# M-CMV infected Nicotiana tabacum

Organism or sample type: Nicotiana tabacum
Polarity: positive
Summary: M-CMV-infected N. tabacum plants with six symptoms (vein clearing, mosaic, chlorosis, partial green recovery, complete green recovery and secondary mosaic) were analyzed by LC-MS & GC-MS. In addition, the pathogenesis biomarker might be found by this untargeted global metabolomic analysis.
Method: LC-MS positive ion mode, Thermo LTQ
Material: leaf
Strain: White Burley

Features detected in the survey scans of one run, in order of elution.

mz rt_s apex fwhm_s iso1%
197.2 70 2.6e4 3 -
451.2 70 2.4e4 3 15
322.3 70 1.9e4 3 -
440.8 71 4.9e4 2 -
183.1 71 2.2e4 3 -
173.0 71 1.6e4 3 -
207.2 71 1.5e4 4 -
433.4 71 1.4e4 5 -
194.0 72 3.0e4 10 -
629.5 72 2.7e4 2 -
237.0 72 2.6e4 10 -
223.1 73 4.4e4 8 -
632.8 73 1.5e4 2 34
404.0 73 1.4e4 3 -
238.9 73 4.5e4 2 -
80.2 73 2.5e4 6 -
839.0 73 2.4e4 3 49
235.2 74 2.7e4 4 -
436.0 74 1.8e4 2 -
838.0 74 1.7e4 3 -
360.1 74 4.0e4 3 -
81.0 74 1.7e4 6 -
600.1 74 1.7e4 4 -
224.0 75 3.3e4 5 -
246.9 75 2.1e4 6 -
174.1 75 2.0e4 3 -
238.2 75 1.8e4 5 -
353.3 75 1.3e4 3 -
215.1 75 6.4e4 8 -
406.9 75 5.7e4 6 -
441.0 75 4.5e4 8 45
110.1 75 3.5e4 5 -
286.8 75 1.7e4 4 -
400.6 76 4.6e4 3 -
352.3 76 1.6e4 3 -
170.1 76 4.9e4 3 -
160.3 76 3.4e4 3 -
138.1 76 3.0e4 2 -
838.4 76 2.6e4 3 -
630.8 76 2.6e4 7 -
400.0 76 2.6e4 3 -
117.1 76 1.4e4 7 -
784.8 76 1.3e4 3 50
172.2 77 5.8e4 3 -
515.4 77 4.8e4 2 51
139.1 77 4.7e4 2 -
316.1 77 4.4e4 3 20
522.1 77 2.1e4 3 -
406.4 77 2.1e4 2 -
629.6 77 1.7e4 3 -
158.3 77 1.5e4 6 -
292.2 77 4.6e4 2 29
401.0 77 5.6e4 2 -
214.2 77 5.5e4 2 -
295.3 78 2.3e4 5 -
326.0 78 2.1e4 2 -
344.3 78 2.0e4 2 -
92.0 78 1.6e4 6 -
200.1 78 3.9e4 2 -
224.1 78 2.7e4 3 -
201.1 78 2.2e4 15 -
341.2 79 4.1e4 2 -
245.1 79 3.3e4 4 -
227.1 79 1.8e4 5 -
307.9 79 3.6e4 2 -
339.2 79 3.5e4 2 -
152.1 79 3.1e4 7 -
358.4 79 2.9e4 2 -
107.0 79 2.3e4 3 -
278.4 79 2.2e4 3 -
456.8 79 1.6e4 2 -
238.9 79 1.6e4 3 -
360.4 79 1.6e4 2 -
234.0 79 4.6e4 2 -
267.1 79 3.6e4 2 -
340.0 79 3.4e4 2 -
366.1 79 2.3e4 1 -
266.2 79 1.7e4 3 -
416.0 79 1.5e4 2 32
309.0 79 1.5e4 5 -
352.4 79 1.4e4 2 -
439.0 80 7.4e4 2 -
322.0 80 6.8e4 2 -
290.1 80 5.0e4 2 32
322.9 80 4.7e4 2 -
289.4 80 4.0e4 2 -
288.1 80 2.3e4 3 -
259.1 80 1.8e4 2 -
268.1 80 1.4e4 2 -
221.1 80 3.0e4 2 -
110.2 80 2.3e4 2 -
219.1 80 1.4e4 2 -
413.2 80 1.3e4 2 35
214.2 81 4.8e4 2 -
220.1 81 1.8e4 4 -
342.1 81 1.7e4 4 -
205.2 81 7.5e4 4 -
274.1 81 3.3e4 3 -
90.1 81 3.0e4 12 -
249.1 81 2.5e4 2 27
176.1 81 1.6e4 7 -
177.1 81 1.3e4 2 -
312.1 81 2.4e4 2 -
347.3 81 1.4e4 3 -
369.4 82 1.7e4 2 -
470.0 82 1.7e4 3 -
317.1 82 1.3e4 3 -
416.0 82 4.2e4 2 -
270.2 82 3.1e4 3 -
208.1 82 3.0e4 2 -
464.0 82 2.6e4 2 33
366.2 82 2.1e4 2 -
424.1 82 1.5e4 3 -
375.0 82 5.1e4 2 27
374.1 82 2.2e4 2 -
425.9 83 6.7e4 2 21
673.8 83 6.3e4 1 28
190.2 83 6.2e4 2 -
232.2 83 4.4e4 2 -
209.3 83 2.1e4 4 -
614.4 83 1.7e4 3 -
345.2 83 1.5e4 4 -
613.3 83 1.3e4 4 -
189.2 83 4.9e4 2 -
267.1 83 4.6e4 2 -
453.9 83 4.4e4 2 -
177.1 83 4.3e4 2 -
558.3 83 3.0e4 2 31
263.1 83 2.8e4 2 -
542.2 83 2.4e4 1 40
453.1 83 2.2e4 2 -
429.0 83 2.1e4 2 -
260.3 83 2.1e4 2 -
734.0 83 1.9e4 2 -
750.7 83 1.8e4 1 -
105.1 83 1.6e4 10 -
433.2 83 1.3e4 3 -
142.2 84 4.2e4 2 -
248.1 84 3.2e4 2 -
305.2 84 1.8e4 4 -
214.3 84 1.5e4 4 -
599.5 84 1.4e4 2 41
193.1 84 3.7e4 3 -
174.1 84 2.1e4 8 -
269.2 85 2.3e4 2 -
156.1 85 1.9e4 2 -
440.3 85 1.9e4 5 -
441.0 85 7.5e4 2 18
324.9 85 4.4e4 3 32
261.2 85 3.6e4 2 -
241.2 85 3.6e4 15 -
184.1 85 2.7e4 14 -
247.1 85 2.5e4 3 -
235.2 85 2.1e4 3 -
237.1 85 2.0e4 3 -
229.2 85 2.0e4 10 -
395.1 85 1.6e4 2 -
264.2 85 1.6e4 2 -
396.0 85 1.6e4 3 23
361.1 85 1.4e4 3 -
353.9 85 4.3e4 1 19
159.1 85 4.2e4 17 -
192.1 85 4.2e4 3 -
119.0 85 4.1e4 3 -
160.1 85 3.3e4 3 -
141.1 85 2.9e4 3 -
364.0 85 1.8e4 3 36
268.0 85 1.6e4 4 -
238.2 85 1.5e4 6 -
343.2 85 1.4e4 3 -
116.0 86 3.1e4 16 -
150.1 86 2.9e4 8 -
242.2 86 1.8e4 6 -
175.1 86 2.1e4 3 -
204.2 87 4.2e4 8 -
296.0 87 3.5e4 5 26
219.2 87 3.4e4 2 -
236.1 87 2.9e4 4 -
684.1 87 1.7e4 3 -
188.0 87 5.7e4 3 -
286.1 87 4.5e4 2 -
291.2 87 3.2e4 2 -
253.0 87 2.8e4 2 -
318.2 87 1.3e4 5 -
303.4 88 1.5e4 7 -
391.2 88 3.5e4 8 -
105.9 88 3.2e4 7 -
278.5 88 3.9e4 4 -
322.2 88 3.3e4 2 -
298.3 88 1.8e4 4 -
345.4 88 1.3e4 2 -
240.2 88 1.3e4 8 -
307.1 89 6.9e4 2 21
149.0 89 4.6e4 3 -
254.1 89 3.1e4 2 -
409.9 89 5.2e4 2 17
300.1 89 2.3e4 2 -
262.2 89 2.2e4 2 -
154.1 89 1.7e4 3 -
293.3 89 1.6e4 3 -
259.2 89 1.4e4 4 -
435.2 90 1.7e4 2 33
304.1 90 5.4e4 12 -
284.2 90 3.2e4 2 -
233.1 90 2.1e4 3 -
84.0 91 5.7e4 16 -
295.6 91 4.3e4 3 28
118.1 91 4.1e4 14 -
200.1 91 3.5e4 2 -
314.2 91 2.3e4 2 -
115.2 91 2.3e4 3 -
328.1 91 2.1e4 3 -
178.1 91 1.9e4 2 -
234.1 91 1.9e4 8 -
114.1 91 1.5e4 18 -
122.1 91 1.5e4 3 -
252.2 91 4.9e4 2 26
301.3 91 1.5e4 9 -
346.1 91 5.2e4 2 32
251.2 91 1.4e4 3 -
207.9 92 5.7e4 2 -
480.0 92 3.1e4 1 -
337.3 92 2.0e4 2 -
590.1 92 5.3e4 2 41
195.1 92 3.9e4 13 -
387.1 92 3.7e4 2 -
327.2 92 2.7e4 2 -
434.3 92 2.5e4 3 -
370.3 92 2.5e4 2 36
481.6 92 2.3e4 2 -
89.1 92 2.0e4 2 -
369.1 92 1.6e4 2 -
478.3 92 1.5e4 4 -
536.5 92 1.4e4 2 -
525.0 92 1.4e4 4 33
537.2 92 1.3e4 2 -
366.1 92 1.3e4 3 -
157.1 92 6.9e4 3 -
414.0 92 4.6e4 2 -
368.1 92 2.0e4 2 -
434.0 92 1.6e4 2 -
573.7 92 1.5e4 4 -
366.8 92 1.4e4 2 -
459.3 92 1.4e4 2 -
265.3 93 6.4e4 2 -
288.2 93 4.7e4 2 -
263.1 93 2.6e4 2 -
409.9 93 1.7e4 2 -
411.4 93 1.3e4 7 -
417.2 93 2.0e4 3 -
680.2 94 5.2e4 2 32
314.1 94 3.1e4 2 35
229.2 94 3.1e4 2 -
111.1 94 2.7e4 2 -
306.3 94 2.4e4 2 -
149.1 94 2.4e4 21 -
236.0 94 2.0e4 9 -
125.1 94 1.4e4 10 -
154.1 94 1.3e4 5 -
490.4 94 1.3e4 1 49
180.1 94 7.3e4 9 -
296.2 94 2.7e4 4 -
300.2 94 2.5e4 5 -
192.1 94 2.3e4 4 -
330.3 94 2.0e4 2 -
302.2 94 1.4e4 6 -
115.2 95 1.4e4 9 -
446.1 95 1.4e4 3 44
375.3 95 4.8e4 2 18
224.1 95 3.7e4 8 -
277.2 95 1.3e4 2 -
246.2 95 1.3e4 3 -
152.1 96 5.0e4 3 -
295.9 96 4.5e4 9 -
319.2 96 1.4e4 2 -
404.1 96 1.4e4 2 33
124.0 96 6.1e4 10 -
91.0 96 4.4e4 10 -
146.0 96 3.6e4 2 -
257.3 96 1.7e4 2 -
261.1 96 1.5e4 2 -
239.1 97 3.2e4 2 -
324.2 97 2.5e4 6 -
122.1 97 2.4e4 3 -
237.0 97 1.4e4 5 -
328.1 97 6.1e4 2 22
242.1 97 2.8e4 2 -
333.3 97 2.5e4 2 -
233.1 97 1.5e4 9 -
207.1 98 1.4e4 7 -
240.2 98 3.4e4 3 -
216.1 98 2.5e4 4 -
203.2 99 7.0e4 2 -
226.1 99 3.0e4 2 -
252.2 99 1.6e4 4 -
230.1 99 6.4e4 2 19
101.0 99 2.3e4 10 -
317.2 99 1.4e4 2 -
225.1 99 1.3e4 10 -
191.1 100 5.0e4 2 -
148.0 100 3.1e4 21 -
194.1 100 3.1e4 12 -
235.1 100 1.3e4 10 -
92.1 100 1.7e4 10 -
323.5 100 1.4e4 3 -
294.2 100 2.5e4 3 -
371.3 100 2.4e4 2 26
281.1 100 1.7e4 4 -
291.2 100 1.6e4 2 -
114.1 100 1.3e4 10 -
189.1 101 3.1e4 4 -
275.2 101 2.7e4 2 -
305.1 101 1.5e4 10 -
254.1 101 1.3e4 8 -
156.1 101 4.5e4 2 -
187.1 101 2.9e4 3 -
253.2 101 2.7e4 2 -
234.0 102 4.6e4 3 -
182.1 102 4.0e4 2 -
333.2 102 2.2e4 3 -
284.2 102 2.0e4 2 -
297.1 102 1.5e4 13 -
119.7 103 4.6e4 2 -
213.0 103 3.8e4 2 -
212.2 103 3.6e4 2 -
459.0 103 1.9e4 3 31
326.4 103 1.9e4 3 -
486.1 103 1.6e4 3 -
485.4 103 1.3e4 2 -
119.0 103 2.3e4 21 -
100.0 103 1.7e4 4 -
261.2 103 1.6e4 4 -
366.1 104 5.7e4 4 34
538.3 104 4.0e4 2 34
217.1 104 3.0e4 2 -
365.5 104 2.3e4 3 -
363.2 104 2.2e4 2 -
428.3 104 2.2e4 2 18
478.2 104 1.7e4 5 -
320.1 104 3.9e4 2 -
160.2 104 2.9e4 8 -
293.1 104 1.3e4 2 -
82.3 105 1.7e4 3 -
322.2 105 1.5e4 2 -
214.1 105 1.5e4 9 -
177.1 105 1.5e4 5 -
138.1 105 2.5e4 2 -
383.2 105 1.6e4 2 -
443.3 106 5.0e4 1 24
267.2 106 2.4e4 2 -
395.3 106 1.4e4 5 42
125.0 106 1.3e4 10 -
243.3 106 4.7e4 2 -
287.1 106 4.1e4 3 -
262.1 106 3.6e4 2 30
275.2 106 3.2e4 2 -
352.1 106 2.4e4 3 -
340.2 106 1.5e4 3 -
485.5 106 1.4e4 3 35
92.2 106 2.0e4 9 -
209.2 107 5.9e4 2 -
236.3 107 3.8e4 4 -
188.1 107 2.2e4 4 -
316.3 107 1.3e4 5 -
150.1 107 2.4e4 10 -
318.2 107 2.3e4 2 -
276.1 107 2.3e4 6 -
117.0 107 1.4e4 21 -
323.3 107 1.3e4 6 -
193.1 108 1.7e4 12 -
455.4 108 1.3e4 1 -
128.1 108 5.4e4 2 -
281.2 108 2.9e4 2 -
789.6 108 1.5e4 3 -
184.2 109 4.3e4 3 -
307.2 109 1.4e4 3 -
242.1 109 6.0e4 3 -
190.1 109 3.8e4 3 -
114.1 109 3.3e4 3 -
461.2 109 2.2e4 2 48
319.1 109 2.2e4 3 -
438.5 109 1.8e4 3 -
354.2 109 1.3e4 2 -
291.3 109 1.7e4 2 -
286.1 110 5.6e4 2 -
335.3 110 1.6e4 3 -
201.0 111 3.6e4 3 -
374.2 111 3.2e4 2 -
105.1 111 2.2e4 5 -
122.0 111 2.0e4 3 -
215.1 111 1.8e4 10 -
252.1 111 1.3e4 10 -
388.3 111 1.3e4 3 -
282.2 112 5.8e4 2 21
627.5 112 2.1e4 2 42
301.2 112 1.4e4 16 -
243.1 112 2.7e4 2 -
139.1 112 1.9e4 4 -
219.1 113 5.3e4 2 -
298.1 113 4.5e4 2 -
